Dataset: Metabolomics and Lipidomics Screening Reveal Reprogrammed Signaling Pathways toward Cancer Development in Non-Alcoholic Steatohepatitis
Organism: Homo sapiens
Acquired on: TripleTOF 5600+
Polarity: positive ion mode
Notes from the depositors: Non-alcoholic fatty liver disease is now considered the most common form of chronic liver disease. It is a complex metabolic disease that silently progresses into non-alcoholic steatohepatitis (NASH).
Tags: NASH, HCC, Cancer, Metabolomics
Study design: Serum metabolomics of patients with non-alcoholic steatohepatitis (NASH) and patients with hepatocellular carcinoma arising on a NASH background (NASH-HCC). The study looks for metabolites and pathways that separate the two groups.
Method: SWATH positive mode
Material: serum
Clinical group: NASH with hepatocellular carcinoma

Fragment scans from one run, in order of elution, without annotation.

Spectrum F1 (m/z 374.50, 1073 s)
"mass","norm. int."
"147.078","73"
"149.021","100"
"266.999","26"
"303.237","26"
"319.242","29"
"321.239","31"
"335.284","47"
"341.249","27"
"349.272","31"
"353.214","26"
"355.067","26"
"355.110","30"
"359.317","32"
"363.303","40"
"365.226","33"
"365.278","26"
"371.106","85"
"371.296","26"

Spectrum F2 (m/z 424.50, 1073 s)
"mass","norm. int."
"85.029","34"
"133.095","34"
"185.119","49"
"319.284","100"
"336.314","35"
"391.293","33"
"395.295","79"
"396.301","34"
"401.286","32"
"403.148","38"
"405.243","31"
"407.133","42"
"409.290","45"
"411.230","32"
"411.321","40"
"413.299","58"
"414.306","38"
"415.284","42"

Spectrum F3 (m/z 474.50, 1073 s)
"mass","norm. int."
"104.108","17"
"184.075","61"
"341.019","44"
"342.018","18"
"363.313","100"
"364.315","32"
"380.337","34"
"401.270","61"
"402.272","18"
"429.091","35"
"429.338","31"
"437.331","18"
"445.121","53"
"446.127","19"
"447.346","41"
"463.344","17"
"465.362","28"
"471.267","19"

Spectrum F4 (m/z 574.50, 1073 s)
"mass","norm. int."
"227.203","21"
"551.210","24"
"553.325","19"
"555.324","13"
"556.410","18"
"559.288","32"
"559.394","16"
"560.310","66"
"561.335","100"
"562.328","36"
"563.330","44"
"565.320","23"
"567.161","39"
"567.304","15"
"568.166","12"
"569.322","23"
"570.346","41"
"571.349","20"

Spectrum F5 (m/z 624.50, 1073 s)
"mass","norm. int."
"221.084","25"
"227.199","18"
"281.052","15"
"355.071","76"
"356.073","23"
"357.066","18"
"609.304","17"
"609.395","13"
"610.186","100"
"611.181","69"
"612.181","50"
"613.186","31"
"613.328","18"
"614.190","20"
"616.173","62"
"617.175","35"
"621.363","43"
"622.364","18"

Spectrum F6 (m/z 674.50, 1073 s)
"mass","norm. int."
"227.199","29"
"341.018","33"
"355.068","29"
"429.088","48"
"430.086","22"
"432.093","23"
"519.181","22"
"616.175","68"
"652.428","25"
"657.376","37"
"659.340","25"
"659.429","26"
"663.388","32"
"665.386","100"
"666.394","39"
"669.329","27"
"671.448","32"
"672.477","25"

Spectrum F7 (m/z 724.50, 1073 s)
"mass","norm. int."
"702.337","30"
"703.433","34"
"703.549","24"
"704.394","25"
"704.522","32"
"708.144","29"
"709.417","100"
"710.415","64"
"710.463","24"
"711.251","23"
"711.410","32"
"712.424","37"
"715.452","35"
"715.500","25"
"716.432","58"
"719.281","23"
"721.413","25"
"722.485","37"

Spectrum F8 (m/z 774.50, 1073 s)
"mass","norm. int."
"519.163","26"
"749.554","29"
"751.456","28"
"752.328","37"
"753.437","100"
"754.444","62"
"755.419","51"
"758.226","78"
"759.216","76"
"760.216","42"
"760.523","39"
"761.207","57"
"761.428","44"
"762.396","28"
"763.087","38"
"766.446","29"
"768.391","50"
"769.448","51"

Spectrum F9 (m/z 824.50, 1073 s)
"mass","norm. int."
"519.183","14"
"551.189","12"
"616.178","11"
"801.412","16"
"804.557","100"
"805.570","33"
"807.434","19"
"808.998","12"
"811.629","14"
"812.481","15"
"813.495","12"
"815.378","14"
"815.581","14"
"816.455","11"
"817.468","12"
"818.408","13"
"818.498","12"
"820.562","14"

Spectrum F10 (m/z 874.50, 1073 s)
"mass","norm. int."
"112.894","13"
"403.103","18"
"519.190","20"
"671.433","12"
"676.388","12"
"833.480","13"
"850.482","29"
"851.507","12"
"853.491","20"
"855.431","41"
"857.526","19"
"858.523","19"
"859.479","12"
"863.467","32"
"866.486","12"
"869.497","25"
"871.417","100"
"872.409","62"

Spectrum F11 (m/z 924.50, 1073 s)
"mass","norm. int."
"655.191","42"
"752.339","35"
"768.285","36"
"901.559","100"
"906.255","33"
"906.515","67"
"907.478","36"
"908.557","67"
"911.340","33"
"911.419","33"
"912.375","61"
"914.542","34"
"915.482","39"
"920.523","50"
"921.389","42"
"921.605","48"
"921.988","70"
"922.998","34"

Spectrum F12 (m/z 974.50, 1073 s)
"mass","norm. int."
"475.153","52"
"521.184","39"
"616.176","100"
"617.186","34"
"676.409","47"
"694.364","61"
"953.419","33"
"955.513","35"
"956.457","91"
"956.963","44"
"957.510","31"
"959.450","47"
"964.310","40"
"964.511","47"
"965.559","51"
"967.542","51"
"968.684","65"
"970.596","49"

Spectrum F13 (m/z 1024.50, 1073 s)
"mass","norm. int."
"503.208","41"
"948.202","32"
"956.160","33"
"972.368","74"
"1002.620","100"
"1003.098","33"
"1003.435","67"
"1004.268","33"
"1005.470","42"
"1005.623","42"
"1006.949","75"
"1007.670","51"
"1009.534","59"
"1011.522","33"
"1014.496","42"
"1018.598","85"
"1019.824","34"
"1021.544","51"

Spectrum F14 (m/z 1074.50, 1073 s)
"mass","norm. int."
"519.182","50"
"910.247","52"
"1051.437","63"
"1052.605","85"
"1053.562","71"
"1055.571","78"
"1056.287","53"
"1056.659","49"
"1057.557","89"
"1061.489","49"
"1061.554","49"
"1064.525","67"
"1068.155","78"
"1069.403","100"
"1070.373","50"
"1070.694","78"
"1071.583","64"
"1071.650","50"

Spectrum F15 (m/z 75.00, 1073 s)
"mass","norm. int."
"51.022","4"
"53.001","9"
"53.037","7"
"56.049","5"
"58.028","4"
"58.872","7"
"59.048","100"
"60.050","10"
"60.079","5"
"69.043","32"
"70.063","11"
"72.042","9"
"72.080","5"

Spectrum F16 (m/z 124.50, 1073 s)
"mass","norm. int."
"58.065","63"
"59.048","29"
"59.071","20"
"65.038","24"
"67.052","9"
"72.080","19"
"73.063","26"
"77.036","12"
"91.052","19"
"93.054","13"
"106.063","9"
"107.071","10"
"108.079","9"
"118.086","100"
"119.086","23"
"121.027","11"
"122.025","9"
"122.094","21"

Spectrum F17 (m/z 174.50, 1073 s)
"mass","norm. int."
"73.066","27"
"91.056","15"
"93.068","17"
"107.049","12"
"121.031","12"
"132.085","12"
"133.098","16"
"135.046","24"
"135.101","28"
"149.024","68"
"157.089","18"
"158.099","19"
"158.155","100"
"159.158","19"
"162.112","24"
"163.041","24"
"170.100","12"
"172.103","13"

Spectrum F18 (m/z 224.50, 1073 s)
"mass","norm. int."
"81.070","15"
"91.054","16"
"93.070","24"
"95.086","16"
"105.071","15"
"129.065","17"
"131.087","16"
"145.103","20"
"149.024","100"
"159.067","31"
"165.055","19"
"177.126","18"
"179.143","67"
"205.158","92"
"206.162","26"
"207.162","22"
"220.183","31"
"222.114","15"

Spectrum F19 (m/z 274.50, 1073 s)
"mass","norm. int."
"57.069","4"
"149.022","100"
"150.026","16"
"205.086","9"
"221.116","11"
"253.216","5"
"256.298","12"
"270.314","19"

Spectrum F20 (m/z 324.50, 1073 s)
"mass","norm. int."
"91.054","10"
"112.895","7"
"119.086","10"
"147.079","100"
"148.084","14"
"277.214","8"
"279.235","16"
"289.218","7"
"291.250","9"
"303.230","7"
"304.300","69"
"305.122","8"
"305.302","21"
"307.231","9"
"309.202","8"
"312.330","7"
"317.116","14"
"319.223","10"

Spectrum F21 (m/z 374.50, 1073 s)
"mass","norm. int."
"112.896","21"
"133.100","23"
"147.080","70"
"149.023","100"
"303.232","28"
"335.280","27"
"349.267","33"
"351.216","24"
"353.202","22"
"355.071","35"
"356.069","23"
"357.083","22"
"357.265","22"
"359.336","31"
"363.303","38"
"367.206","25"
"371.101","60"
"371.228","30"

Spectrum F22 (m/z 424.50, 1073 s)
"mass","norm. int."
"59.060","41"
"85.029","37"
"133.089","31"
"147.079","35"
"149.025","30"
"151.097","38"
"279.235","37"
"319.287","100"
"367.292","29"
"395.297","45"
"400.314","34"
"401.264","45"
"404.260","38"
"406.288","29"
"409.283","68"
"413.310","59"
"414.310","32"
"415.306","40"

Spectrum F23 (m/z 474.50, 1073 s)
"mass","norm. int."
"147.064","17"
"184.072","54"
"341.019","44"
"363.312","100"
"364.314","31"
"380.335","31"
"401.267","64"
"429.088","32"
"429.334","35"
"445.123","36"
"447.348","42"
"451.298","27"
"459.290","20"
"460.299","18"
"461.300","19"
"463.311","17"
"465.361","18"
"467.263","20"

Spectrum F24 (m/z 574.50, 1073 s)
"mass","norm. int."
"227.202","31"
"551.182","13"
"551.309","13"
"553.224","13"
"556.413","13"
"559.292","26"
"559.394","14"
"560.312","84"
"561.329","100"
"562.333","37"
"563.339","45"
"565.357","12"
"567.163","44"
"567.307","39"
"568.164","22"
"568.335","13"
"569.315","28"
"570.355","27"

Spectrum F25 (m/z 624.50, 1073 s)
"mass","norm. int."
"221.087","15"
"227.200","15"
"281.052","16"
"355.074","69"
"356.077","28"
"357.069","18"
"605.351","24"
"607.355","16"
"608.367","21"
"610.187","100"
"611.185","60"
"612.186","53"
"613.190","27"
"613.354","21"
"616.184","66"
"617.183","23"
"619.413","16"
"621.359","42"

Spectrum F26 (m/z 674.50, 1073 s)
"mass","norm. int."
"227.201","32"
"355.072","27"
"429.093","31"
"430.086","25"
"431.089","21"
"616.174","87"
"651.310","30"
"653.436","24"
"655.319","21"
"657.386","26"
"660.366","30"
"661.414","24"
"663.415","25"
"665.386","100"
"666.390","48"
"667.395","31"
"671.451","45"
"672.375","22"

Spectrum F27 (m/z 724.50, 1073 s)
"mass","norm. int."
"227.201","11"
"371.111","26"
"701.375","14"
"703.423","31"
"704.328","17"
"704.428","12"
"709.415","100"
"710.415","37"
"711.395","28"
"712.415","16"
"714.382","19"
"715.374","15"
"715.491","17"
"716.431","19"
"717.393","12"
"718.513","15"
"720.274","16"
"722.325","16"

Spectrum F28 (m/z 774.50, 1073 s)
"mass","norm. int."
"371.110","27"
"737.418","31"
"751.455","23"
"753.285","27"
"753.437","100"
"754.445","57"
"755.448","41"
"758.225","86"
"759.222","81"
"759.374","27"
"760.219","45"
"761.233","53"
"761.501","39"
"763.297","60"
"763.429","24"
"769.395","28"
"771.441","27"
"771.514","27"

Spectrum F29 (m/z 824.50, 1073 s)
"mass","norm. int."
"371.106","17"
"801.475","18"
"804.568","100"
"805.371","23"
"805.570","47"
"806.583","18"
"808.400","14"
"809.514","26"
"812.514","15"
"813.390","14"
"813.514","15"
"814.491","35"
"815.517","15"
"816.420","15"
"817.377","15"
"819.441","24"
"820.564","28"
"821.566","21"

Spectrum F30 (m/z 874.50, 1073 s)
"mass","norm. int."
"519.180","19"
"851.481","36"
"853.095","19"
"854.492","24"
"855.447","40"
"856.725","15"
"857.532","50"
"858.531","25"
"858.852","17"
"859.566","15"
"861.578","14"
"863.422","13"
"864.527","18"
"866.517","16"
"868.555","17"
"871.408","100"
"871.526","15"
"872.410","39"

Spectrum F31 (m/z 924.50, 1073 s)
"mass","norm. int."
"616.181","45"
"680.395","37"
"752.313","37"
"901.563","100"
"902.538","68"
"903.542","52"
"903.925","39"
"907.511","50"
"909.522","43"
"910.472","43"
"911.338","52"
"913.497","37"
"914.511","43"
"915.572","45"
"916.594","54"
"917.536","48"
"921.503","36"
"922.023","66"

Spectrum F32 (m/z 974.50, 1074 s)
"mass","norm. int."
"503.207","68"
"519.183","58"
"914.223","62"
"952.560","82"
"953.514","50"
"955.295","52"
"956.173","58"
"958.183","52"
"962.336","70"
"964.294","76"
"964.352","70"
"964.532","79"
"965.532","56"
"966.453","64"
"971.043","47"
"971.526","56"
"972.129","53"
"972.503","100"

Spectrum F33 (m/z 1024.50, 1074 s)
"mass","norm. int."
"371.109","34"
"519.175","65"
"534.284","57"
"944.214","42"
"948.189","36"
"990.649","56"
"1001.480","62"
"1002.623","56"
"1003.635","44"
"1004.656","37"
"1007.547","100"
"1008.602","69"
"1008.665","38"
"1011.572","94"
"1014.571","38"
"1018.350","38"
"1020.995","50"
"1022.736","38"

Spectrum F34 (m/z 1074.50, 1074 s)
"mass","norm. int."
"519.173","35"
"1053.792","39"
"1054.415","83"
"1054.635","33"
"1057.251","39"
"1057.522","59"
"1057.724","100"
"1060.577","45"
"1061.113","72"
"1062.568","33"
"1066.538","45"
"1068.056","33"
"1069.312","39"
"1069.422","31"
"1069.515","34"
"1069.847","45"
"1070.554","50"
"1072.690","78"

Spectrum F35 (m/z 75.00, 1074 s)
"mass","norm. int."
"53.002","8"
"53.039","4"
"58.065","5"
"59.050","100"
"60.049","16"
"60.081","4"
"61.031","11"
"61.084","4"
"65.039","5"
"69.047","18"
"70.064","9"
"73.065","5"

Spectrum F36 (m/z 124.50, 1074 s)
"mass","norm. int."
"58.065","44"
"59.050","30"
"59.073","19"
"65.040","13"
"70.065","7"
"72.082","13"
"73.066","31"
"81.071","9"
"91.056","12"
"100.077","10"
"103.054","7"
"107.074","12"
"108.082","20"
"114.092","15"
"118.087","100"
"119.087","15"
"121.030","16"
"122.098","16"

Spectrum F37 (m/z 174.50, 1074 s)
"mass","norm. int."
"73.066","43"
"91.054","19"
"121.029","18"
"133.068","22"
"135.044","36"
"135.105","28"
"143.083","17"
"149.023","79"
"149.118","16"
"151.115","17"
"152.143","17"
"157.090","27"
"158.096","20"
"158.155","100"
"162.113","35"
"163.040","26"
"164.145","17"
"171.099","19"

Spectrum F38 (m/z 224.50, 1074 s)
"mass","norm. int."
"57.069","14"
"77.037","17"
"91.053","20"
"93.069","17"
"95.084","17"
"129.066","15"
"149.022","74"
"159.063","26"
"165.055","21"
"177.052","16"
"179.143","55"
"205.158","100"
"206.161","23"
"207.165","15"
"217.107","26"
"219.172","21"
"220.182","39"
"222.112","19"

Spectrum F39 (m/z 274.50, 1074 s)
"mass","norm. int."
"57.069","4"
"149.022","100"
"150.024","11"
"205.086","7"
"221.116","8"
"256.301","7"
"270.313","13"
"271.318","5"

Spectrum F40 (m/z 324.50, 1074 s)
"mass","norm. int."
"91.055","13"
"112.897","7"
"119.087","15"
"133.101","9"
"147.081","100"
"148.087","7"
"153.067","9"
"212.238","7"
"279.235","10"
"285.225","9"
"299.223","9"
"303.223","8"
"304.303","45"
"305.302","9"
"307.206","7"
"312.327","9"
"319.228","8"
"322.279","7"

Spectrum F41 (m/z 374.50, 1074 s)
"mass","norm. int."
"147.081","58"
"149.024","100"
"167.035","19"
"266.998","27"
"279.228","25"
"303.237","25"
"335.284","22"
"336.292","23"
"349.281","26"
"351.198","20"
"355.079","47"
"355.211","21"
"356.072","28"
"361.229","35"
"363.309","52"
"371.104","36"
"371.237","21"
"371.326","19"

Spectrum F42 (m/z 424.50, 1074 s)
"mass","norm. int."
"85.029","34"
"133.093","37"
"147.082","28"
"149.024","32"
"185.119","41"
"279.237","45"
"319.289","77"
"357.238","31"
"377.276","32"
"395.298","100"
"396.302","32"
"400.308","53"
"401.291","58"
"403.131","36"
"407.127","40"
"413.305","83"
"414.304","40"
"421.248","32"

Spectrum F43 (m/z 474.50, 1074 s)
"mass","norm. int."
"184.074","49"
"195.120","18"
"341.017","41"
"363.310","100"
"364.311","21"
"380.337","33"
"385.294","22"
"401.267","65"
"402.271","18"
"429.085","28"
"429.338","29"
"445.119","47"
"446.122","20"
"447.346","41"
"459.274","22"
"465.353","40"
"467.273","18"
"469.271","17"

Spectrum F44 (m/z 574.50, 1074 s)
"mass","norm. int."
"227.199","20"
"551.187","16"
"553.335","23"
"554.331","14"
"555.325","16"
"556.414","17"
"559.288","23"
"560.306","56"
"561.332","100"
"562.330","30"
"563.340","23"
"567.152","47"
"567.307","34"
"568.164","14"
"568.320","19"
"570.335","23"
"571.336","18"
"572.320","19"

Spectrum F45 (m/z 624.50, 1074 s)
"mass","norm. int."
"221.085","15"
"227.201","19"
"281.053","16"
"355.074","62"
"356.076","23"
"357.068","19"
"605.347","18"
"607.363","22"
"609.337","19"
"610.189","100"
"611.185","76"
"612.185","53"
"613.184","33"
"614.180","23"
"616.177","58"
"617.183","26"
"618.441","15"
"621.359","32"

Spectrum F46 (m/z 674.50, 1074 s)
"mass","norm. int."
"227.198","17"
"341.016","18"
"429.087","28"
"430.092","21"
"616.170","24"
"617.189","22"
"654.140","17"
"657.380","40"
"661.403","19"
"663.435","15"
"664.411","17"
"665.389","100"
"666.389","51"
"667.395","20"
"669.419","19"
"670.459","14"
"671.456","26"
"672.446","20"

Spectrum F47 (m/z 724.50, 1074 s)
"mass","norm. int."
"701.293","16"
"701.380","14"
"702.215","15"
"702.386","20"
"707.430","21"
"708.362","21"
"709.346","17"
"709.415","100"
"710.427","42"
"710.495","18"
"711.419","25"
"712.427","18"
"713.226","14"
"713.351","17"
"715.385","21"
"715.486","26"
"716.499","21"
"717.363","15"

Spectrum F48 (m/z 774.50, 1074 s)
"mass","norm. int."
"751.472","40"
"752.482","36"
"752.624","33"
"753.440","100"
"754.449","75"
"755.506","35"
"758.219","52"
"759.221","77"
"760.229","80"
"760.557","42"
"761.229","54"
"762.203","26"
"762.463","28"
"763.435","28"
"767.561","36"
"768.403","31"
"770.417","34"
"771.383","28"

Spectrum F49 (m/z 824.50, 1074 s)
"mass","norm. int."
"131.071","18"
"566.525","25"
"800.460","17"
"803.428","20"
"804.565","100"
"805.561","51"
"806.425","22"
"808.380","41"
"809.339","21"
"809.454","18"
"810.556","25"
"812.517","36"
"813.484","48"
"815.495","18"
"817.437","19"
"819.471","32"
"820.545","37"
"821.528","18"

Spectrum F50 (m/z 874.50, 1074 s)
"mass","norm. int."
"544.515","12"
"736.364","14"
"850.487","17"
"851.464","11"
"851.519","12"
"854.453","13"
"855.445","34"
"856.456","12"
"856.603","14"
"857.532","35"
"858.535","24"
"863.550","13"
"864.566","13"
"865.460","16"
"866.445","17"
"871.412","100"
"871.519","11"
"872.404","39"

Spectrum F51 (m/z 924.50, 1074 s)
"mass","norm. int."
"658.463","40"
"720.395","50"
"750.340","46"
"774.297","52"
"810.274","47"
"812.290","41"
"901.550","59"
"902.561","65"
"903.414","44"
"903.560","74"
"905.455","100"
"906.281","66"
"908.266","62"
"908.563","62"
"908.791","50"
"911.373","53"
"921.524","94"
"922.022","63"

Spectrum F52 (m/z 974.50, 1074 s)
"mass","norm. int."
"475.148","47"
"519.176","37"
"694.368","52"
"696.405","42"
"952.451","38"
"952.591","44"
"954.509","64"
"955.558","66"
"955.928","44"
"958.165","36"
"959.600","67"
"961.472","44"
"962.142","44"
"965.338","100"
"965.526","75"
"966.501","33"
"968.681","42"
"972.499","50"

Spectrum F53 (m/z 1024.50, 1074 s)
"mass","norm. int."
"503.194","53"
"708.355","42"
"964.155","49"
"972.138","41"
"1001.444","100"
"1002.606","42"
"1003.545","42"
"1003.836","50"
"1004.450","88"
"1004.586","42"
"1004.718","42"
"1008.172","50"
"1013.544","50"
"1015.598","42"
"1015.701","67"
"1017.638","50"
"1017.812","67"
"1020.401","64"

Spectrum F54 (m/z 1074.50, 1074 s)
"mass","norm. int."
"942.189","62"
"1051.084","88"
"1051.601","99"
"1052.646","99"
"1053.583","55"
"1054.571","99"
"1054.754","83"
"1055.644","55"
"1056.847","55"
"1057.003","99"
"1062.497","66"
"1062.690","89"
"1065.588","100"
"1066.549","100"
"1068.568","67"
"1068.656","78"
"1071.548","56"
"1071.638","100"

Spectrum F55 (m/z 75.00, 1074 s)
"mass","norm. int."
"53.003","21"
"53.040","5"
"55.055","9"
"58.029","6"
"58.070","10"
"59.049","100"
"60.052","12"
"60.080","4"
"61.029","16"
"69.044","26"
"70.066","15"
"72.081","10"
"73.066","7"

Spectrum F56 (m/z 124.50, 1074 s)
"mass","norm. int."
"55.055","16"
"58.064","67"
"59.049","44"
"59.072","22"
"65.037","20"
"72.080","17"
"73.064","32"
"77.038","15"
"79.054","13"
"91.055","23"
"93.054","13"
"108.080","16"
"114.091","16"
"118.086","100"
"119.087","14"
"120.083","11"
"121.031","21"
"122.093","19"

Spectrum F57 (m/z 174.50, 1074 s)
"mass","norm. int."
"73.063","20"
"77.040","16"
"91.055","15"
"105.071","15"
"107.049","19"
"108.050","17"
"117.058","19"
"133.067","18"
"135.045","32"
"135.102","36"
"137.119","20"
"149.025","63"
"158.097","23"
"158.155","100"
"161.093","15"
"162.115","30"
"163.041","18"
"169.093","21"

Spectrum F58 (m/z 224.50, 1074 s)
"mass","norm. int."
"57.070","24"
"73.066","20"
"77.039","20"
"91.055","22"
"93.070","33"
"129.067","19"
"141.001","21"
"145.101","19"
"149.023","93"
"159.065","37"
"165.054","23"
"177.055","24"
"179.145","43"
"205.158","100"
"207.162","34"
"219.176","22"
"220.182","37"
"222.113","21"

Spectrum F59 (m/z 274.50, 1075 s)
"mass","norm. int."
"57.070","4"
"149.024","100"
"150.028","14"
"205.084","8"
"221.118","7"
"256.300","9"
"270.315","15"

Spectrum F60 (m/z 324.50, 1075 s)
"mass","norm. int."
"91.055","9"
"119.085","8"
"133.097","7"
"145.100","6"
"147.082","100"
"148.085","12"
"197.930","7"
"212.239","9"
"267.199","8"
"279.236","12"
"293.216","7"
"295.230","7"
"301.145","10"
"303.144","7"
"304.302","71"
"305.303","15"
"315.139","7"
"317.121","11"
